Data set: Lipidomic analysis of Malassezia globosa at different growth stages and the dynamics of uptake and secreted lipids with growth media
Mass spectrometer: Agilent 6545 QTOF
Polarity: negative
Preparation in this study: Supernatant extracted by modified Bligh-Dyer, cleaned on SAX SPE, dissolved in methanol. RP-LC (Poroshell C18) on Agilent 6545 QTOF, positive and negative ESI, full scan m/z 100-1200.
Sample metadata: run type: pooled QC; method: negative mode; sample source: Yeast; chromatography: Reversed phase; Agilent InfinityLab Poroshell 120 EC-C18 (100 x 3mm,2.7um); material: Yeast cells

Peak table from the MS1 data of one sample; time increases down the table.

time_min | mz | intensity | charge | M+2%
9.67 | 223.028 | 1.5e3 | - | -
9.67 | 339.328 | 1.1e3 | - | -
9.67 | 873.188 | 1.1e3 | 1 | -
9.68 | 872.188 | 1.2e3 | - | -
9.72 | 234.027 | 1.1e3 | - | -
9.72 | 136.863 | 1.6e3 | - | -
9.72 | 104.997 | 1.5e3 | - | -
9.73 | 168.836 | 1.3e3 | - | -
9.73 | 489.316 | 1.2e3 | - | -
9.73 | 248.025 | 2.1e3 | - | -
9.74 | 148.007 | 1.2e3 | - | -
9.74 | 128.998 | 1.0e3 | - | -
9.76 | 191.016 | 1.9e3 | - | -
9.77 | 161.004 | 1.2e3 | - | -
9.83 | 231.015 | 1.2e3 | - | -
9.84 | 255.234 | 1.6e3 | - | -
9.87 | 262.038 | 1.2e3 | - | -
9.87 | 247.062 | 1.1e3 | - | -
9.88 | 174.828 | 1.1e3 | - | -
9.91 | 754.526 | 2.2e3 | - | -
9.91 | 731.549 | 1.1e3 | - | -
9.91 | 772.537 | 1.8e3 | - | -
9.91 | 489.317 | 1.2e3 | - | -
9.91 | 517.320 | 1.2e3 | - | -
9.92 | 749.533 | 1.9e3 | - | -
9.92 | 1374.082 | 1.6e3 | 1 | 47
9.92 | 139.007 | 1.3e3 | - | -
9.92 | 755.529 | 1.2e3 | - | -
9.93 | 730.546 | 1.7e3 | - | -
9.93 | 461.311 | 1.2e3 | - | -
9.94 | 119.025 | 1.0e3 | - | -
9.96 | 489.313 | 1.3e3 | - | -
9.97 | 170.833 | 1.7e3 | - | -
9.98 | 247.024 | 1.3e3 | - | -
10.01 | 105.017 | 1.4e3 | - | -
10.01 | 132.013 | 2.2e3 | - | -
10.02 | 109.041 | 1.2e3 | - | -
10.03 | 190.019 | 1.7e3 | - | -
10.04 | 489.312 | 1.2e3 | - | -
10.04 | 983.992 | 1.1e3 | - | -
10.06 | 461.311 | 1.1e3 | - | -
10.06 | 715.565 | 1.1e3 | - | -
10.07 | 132.923 | 1.5e3 | - | -
10.07 | 756.561 | 1.1e3 | 1 | -
10.08 | 780.542 | 1.8e3 | 1 | -
10.08 | 826.564 | 1.0e3 | - | -
10.11 | 247.025 | 1.6e3 | - | -
10.11 | 160.009 | 1.1e3 | - | -
10.12 | 187.004 | 2.5e3 | - | -
10.14 | 175.021 | 1.6e3 | - | -
10.14 | 177.002 | 1.0e3 | - | -
10.16 | 177.017 | 1.4e3 | - | -
10.16 | 293.180 | 1.4e3 | - | -
10.16 | 217.035 | 1.1e3 | - | -
10.16 | 231.013 | 1.0e3 | - | -
10.18 | 383.355 | 1.3e3 | - | -
10.18 | 148.008 | 1.3e3 | - | -
10.23 | 176.020 | 1.2e3 | - | -
10.29 | 128.999 | 1.6e3 | - | -
10.29 | 206.015 | 1.2e3 | - | -
10.31 | 132.923 | 1.3e3 | - | -
10.31 | 219.049 | 1.0e3 | - | -
10.33 | 104.021 | 1.1e3 | - | -
10.34 | 173.011 | 1.3e3 | - | -
10.35 | 246.026 | 1.7e3 | - | -
10.35 | 673.534 | 1.1e3 | - | -
10.36 | 231.016 | 1.2e3 | - | -
10.37 | 193.011 | 1.0e3 | - | -
10.37 | 220.028 | 1.1e3 | - | -
10.40 | 168.836 | 1.4e3 | - | -
10.42 | 701.586 | 1.1e3 | - | -
10.43 | 156.014 | 1.3e3 | - | -
10.44 | 201.023 | 2.2e3 | - | -
10.44 | 143.901 | 1.8e3 | - | -
10.44 | 247.024 | 1.2e3 | - | -
10.46 | 173.011 | 1.4e3 | - | -
10.47 | 231.012 | 1.2e3 | - | -
10.49 | 112.007 | 1.2e3 | - | -
10.49 | 116.026 | 1.1e3 | - | -
10.50 | 156.014 | 1.5e3 | - | -
10.50 | 311.169 | 1.7e3 | - | -
10.52 | 234.027 | 1.3e3 | - | -
10.53 | 884.205 | 1.3e3 | - | -
10.54 | 885.204 | 2.1e3 | - | -
10.54 | 856.193 | 1.9e3 | - | -
10.54 | 128.001 | 1.3e3 | - | -
10.55 | 787.203 | 1.4e3 | 1 | -
10.55 | 887.200 | 1.3e3 | - | -
10.55 | 811.202 | 1.1e3 | - | -
10.57 | 886.203 | 2.1e3 | - | -
10.60 | 128.999 | 1.3e3 | - | -
10.61 | 247.025 | 1.4e3 | - | -
10.62 | 186.007 | 1.9e3 | - | -
10.62 | 103.002 | 1.9e3 | - | -
10.66 | 293.178 | 1.3e3 | - | -
10.67 | 190.019 | 2.0e3 | - | -
10.67 | 182.989 | 1.8e3 | - | -
10.67 | 247.062 | 1.1e3 | - | -
10.68 | 245.030 | 1.0e3 | - | -
10.68 | 119.025 | 1.0e3 | - | -
